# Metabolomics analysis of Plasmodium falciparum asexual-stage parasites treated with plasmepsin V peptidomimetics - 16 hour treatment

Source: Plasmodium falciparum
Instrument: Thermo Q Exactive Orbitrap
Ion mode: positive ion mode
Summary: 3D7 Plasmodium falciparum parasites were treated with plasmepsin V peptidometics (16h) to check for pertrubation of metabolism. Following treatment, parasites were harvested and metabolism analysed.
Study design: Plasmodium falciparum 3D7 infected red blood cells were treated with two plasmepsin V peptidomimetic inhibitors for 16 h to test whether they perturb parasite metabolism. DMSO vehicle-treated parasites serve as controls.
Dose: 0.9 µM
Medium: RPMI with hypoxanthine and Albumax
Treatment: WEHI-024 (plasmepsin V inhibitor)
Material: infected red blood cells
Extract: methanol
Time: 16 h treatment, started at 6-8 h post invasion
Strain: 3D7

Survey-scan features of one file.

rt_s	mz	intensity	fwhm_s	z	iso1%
260	794.604	2.5e5	11	-	-
260	711.543	2.1e5	8	-	-
260	762.516	1.3e5	9	-	-
260	332.292	8.3e4	31	-	-
261	86.952	3.4e5	15	-	-
261	749.582	2.4e5	6	-	-
261	644.407	2.2e5	6	-	-
261	566.319	2.0e5	7	-	-
261	87.511	1.8e5	6	-	-
261	399.329	1.7e5	6	-	-
262	542.322	3.4e5	14	-	-
262	412.342	2.3e5	11	-	-
262	502.291	2.1e5	9	-	-
262	839.695	1.9e5	26	-	-
262	226.180	7.9e4	9	-	-
262	251.185	7.5e4	11	-	-
262	229.181	5.4e4	6	-	-
263	540.304	3.8e5	13	-	-
263	244.190	2.2e5	6	-	-
263	480.308	1.9e5	14	-	-
263	508.340	1.7e5	10	-	-
263	210.112	1.5e5	10	-	-
263	257.136	1.2e5	11	-	-
263	677.551	8.2e4	6	-	-
264	767.536	2.8e5	36	-	-
264	636.401	2.7e5	5	-	-
264	510.391	2.5e5	14	-	-
264	268.190	1.9e5	7	-	-
264	405.165	1.7e5	6	-	-
264	384.402	1.7e5	11	-	-
264	690.657	1.7e5	6	-	-
264	331.254	1.6e5	9	-	-
264	737.574	1.4e5	10	-	-
264	502.326	1.4e5	10	-	-
264	161.096	7.6e4	11	-	-
264	500.289	6.5e4	6	-	-
265	494.360	1.9e5	6	-	-
265	765.523	1.6e5	10	-	-
265	85.029	1.5e5	18	-	-
265	466.292	1.3e5	5	-	-
265	548.360	8.6e4	11	-	-
265	504.342	8.3e4	10	-	-
266	87.624	3.2e5	18	-	-
266	652.319	2.2e5	11	-	-
266	286.128	1.8e5	8	-	-
266	158.154	1.5e5	12	-	-
266	85.026	1.3e5	19	-	-
266	86.727	7.4e4	13	-	-
267	508.376	2.7e5	13	-	-
267	833.650	2.5e5	16	-	-
267	754.576	2.0e5	9	-	-
267	452.313	2.0e5	10	-	-
267	814.625	1.8e5	6	-	-
267	152.070	1.8e5	6	-	-
267	87.511	1.6e5	6	-	-
267	400.243	1.6e5	13	-	-
267	532.337	1.6e5	6	-	-
267	359.097	1.4e5	3	-	-
267	538.520	8.4e4	6	-	-
268	482.323	3.7e5	8	-	-
268	494.323	2.9e5	10	-	-
268	796.621	2.0e5	9	-	-
268	454.294	2.0e5	7	-	-
268	336.290	7.1e4	9	-	-
268	300.107	2.9e5	9	-	-
268	842.715	1.7e5	8	-	-
268	87.735	1.6e5	8	-	-
268	794.560	1.5e5	8	-	-
268	270.097	1.3e5	6	-	-
268	369.351	1.3e5	6	-	-
268	179.106	1.3e5	18	-	-
268	831.570	1.2e5	15	-	-
268	791.549	1.2e5	10	-	-
268	541.307	7.2e4	9	-	-
268	89.954	4.9e4	8	-	-
269	337.115	2.5e5	8	-	-
269	300.289	2.1e5	16	-	-
269	355.126	1.6e5	10	-	-
269	488.310	1.4e5	10	-	-
269	788.530	1.3e5	14	-	-
269	90.520	1.3e5	9	-	-
269	771.567	1.2e5	14	-	-
269	163.133	5.1e4	8	-	-
270	240.086	3.2e5	6	-	-
270	464.334	2.0e5	13	-	-
270	658.313	1.9e5	6	-	-
270	728.561	1.7e5	8	-	-
270	87.511	1.7e5	8	-	-
270	670.609	1.6e5	13	-	-
270	807.633	1.6e5	8	-	-
270	301.118	1.5e5	11	-	-
270	87.063	1.4e5	11	-	-
270	468.309	1.4e5	6	-	-
270	827.696	1.4e5	18	-	-
270	373.313	1.3e5	9	-	-
270	646.610	7.4e4	8	-	-
270	334.310	5.9e4	8	-	-
271	90.409	2.2e5	16	-	-
271	468.343	2.0e5	14	-	-
272	762.504	1.6e5	16	-	-
